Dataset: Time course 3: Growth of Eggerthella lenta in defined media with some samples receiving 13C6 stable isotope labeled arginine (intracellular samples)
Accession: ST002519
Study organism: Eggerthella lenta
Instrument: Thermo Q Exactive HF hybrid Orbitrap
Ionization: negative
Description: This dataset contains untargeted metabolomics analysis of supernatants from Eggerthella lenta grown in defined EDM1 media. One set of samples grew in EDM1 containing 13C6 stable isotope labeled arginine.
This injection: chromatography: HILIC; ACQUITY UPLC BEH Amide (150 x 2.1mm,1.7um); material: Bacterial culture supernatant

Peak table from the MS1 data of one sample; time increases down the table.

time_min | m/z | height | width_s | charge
7.98 | 245.0416 | 2.5e4 | 3 | -
7.99 | 118.9242 | 9.0e4 | 24 | -
7.99 | 102.9488 | 4.0e4 | 48 | -
7.99 | 144.8929 | 3.8e4 | 22 | -
7.99 | 171.0412 | 2.2e4 | 5 | -
7.99 | 90.9994 | 1.8e4 | 6 | -
7.99 | 217.8657 | 1.8e4 | 13 | -
7.99 | 61.9798 | 1.7e4 | 6 | -
7.99 | 189.9317 | 1.6e4 | 25 | -
8.00 | 130.0509 | 1.4e5 | 4 | -
8.00 | 119.9470 | 8.4e4 | 20 | -
8.00 | 267.0080 | 6.6e4 | 8 | 1
8.00 | 225.8976 | 2.2e4 | 20 | -
8.00 | 367.9069 | 1.4e4 | 24 | -
8.01 | 121.9440 | 2.8e4 | 21 | -
8.01 | 183.9344 | 1.8e4 | 16 | -
8.01 | 342.8771 | 1.6e4 | 19 | -
8.01 | 345.9933 | 1.5e4 | 4 | -
8.01 | 137.0244 | 1.4e4 | 24 | -
8.03 | 89.0245 | 2.1e5 | 8 | -
8.03 | 98.9393 | 1.6e5 | 20 | 1
8.03 | 114.9341 | 1.1e5 | 20 | -
8.03 | 177.9032 | 1.1e5 | 21 | -
8.03 | 223.9087 | 9.6e4 | 23 | -
8.03 | 189.9970 | 8.5e4 | 17 | -
8.03 | 273.8913 | 7.9e4 | 20 | -
8.03 | 160.9356 | 7.6e4 | 19 | -
8.03 | 187.1088 | 7.0e4 | 3 | -
8.03 | 118.9268 | 6.7e4 | 25 | -
8.03 | 287.0523 | 6.1e4 | 3 | -
8.03 | 180.8997 | 4.8e4 | 19 | -
8.03 | 115.9256 | 4.7e4 | 20 | -
8.03 | 131.0907 | 3.8e4 | 29 | -
8.03 | 171.9470 | 3.7e4 | 26 | -
8.03 | 173.0069 | 3.7e4 | 16 | -
8.03 | 144.9300 | 2.6e4 | 11 | -
8.03 | 188.9333 | 2.6e4 | 24 | -
8.03 | 240.8711 | 2.3e4 | 14 | -
8.03 | 159.9392 | 2.2e4 | 12 | -
8.03 | 144.0455 | 2.0e4 | 32 | -
8.03 | 148.9188 | 1.8e4 | 16 | -
8.03 | 83.9309 | 1.7e4 | 11 | -
8.03 | 229.9525 | 1.7e4 | 11 | -
8.03 | 250.0053 | 1.5e4 | 8 | -
8.03 | 167.0826 | 1.5e4 | 9 | -
8.03 | 126.8811 | 1.4e4 | 20 | -
8.04 | 259.1301 | 5.0e4 | 4 | -
8.04 | 164.9571 | 3.9e4 | 21 | -
8.04 | 233.9708 | 3.7e4 | 3 | -
8.04 | 141.0306 | 1.8e4 | 21 | -
8.04 | 238.8703 | 1.6e4 | 14 | -
8.04 | 123.0088 | 1.6e4 | 11 | -
8.04 | 231.9183 | 1.4e4 | 4 | -
8.05 | 115.9447 | 6.8e4 | 5 | -
8.05 | 100.9160 | 3.9e4 | 6 | -
8.05 | 91.0205 | 3.6e4 | 8 | -
8.05 | 115.9170 | 2.3e4 | 9 | -
8.06 | 100.9517 | 5.3e4 | 19 | -
8.06 | 144.9546 | 4.1e4 | 19 | -
8.06 | 116.9510 | 3.2e4 | 19 | -
8.06 | 274.8912 | 1.7e4 | 20 | -
8.07 | 258.9160 | 6.0e4 | 24 | -
8.07 | 229.9012 | 3.8e4 | 18 | -
8.07 | 192.9002 | 3.4e4 | 16 | -
8.07 | 118.9325 | 1.9e4 | 4 | -
8.07 | 256.8466 | 1.9e4 | 20 | -
8.07 | 144.9433 | 1.5e4 | 20 | -
8.08 | 146.9387 | 2.0e5 | 27 | -
8.08 | 213.8800 | 1.8e5 | 15 | -
8.08 | 163.8975 | 1.6e5 | 21 | -
8.08 | 136.8917 | 1.6e5 | 18 | -
8.08 | 132.8679 | 7.3e4 | 25 | -
8.08 | 201.9062 | 5.1e4 | 18 | -
8.08 | 214.8799 | 3.9e4 | 13 | -
8.08 | 216.8539 | 3.4e4 | 37 | -
8.08 | 346.9934 | 3.0e4 | 4 | -
8.08 | 215.8687 | 2.9e4 | 16 | -
8.08 | 199.8512 | 2.9e4 | 15 | -
8.08 | 207.9188 | 2.6e4 | 11 | -
8.08 | 325.8625 | 2.6e4 | 11 | -
8.08 | 136.8630 | 2.4e4 | 24 | -
8.08 | 170.8710 | 2.1e4 | 16 | -
8.08 | 100.9297 | 2.0e4 | 4 | -
8.08 | 144.9168 | 1.9e4 | 6 | -
8.08 | 229.8744 | 1.8e4 | 16 | -
8.08 | 221.8426 | 1.5e4 | 14 | -
8.08 | 328.9044 | 1.4e4 | 20 | -
8.09 | 214.0711 | 7.9e4 | 61 | 1
8.09 | 115.8988 | 7.0e4 | 6 | -
8.09 | 153.8686 | 3.6e4 | 7 | -
8.09 | 265.8512 | 3.3e4 | 14 | -
8.09 | 312.8365 | 3.1e4 | 18 | -
8.09 | 285.9089 | 2.7e4 | 15 | -
8.09 | 219.8456 | 2.5e4 | 8 | -
8.09 | 267.8481 | 2.4e4 | 6 | -
8.09 | 294.8312 | 2.3e4 | 12 | -
8.09 | 90.9336 | 2.0e4 | 21 | -
8.09 | 196.8948 | 1.9e4 | 12 | -
8.09 | 212.0179 | 1.5e4 | 6 | -
8.09 | 194.8977 | 1.4e4 | 16 | -
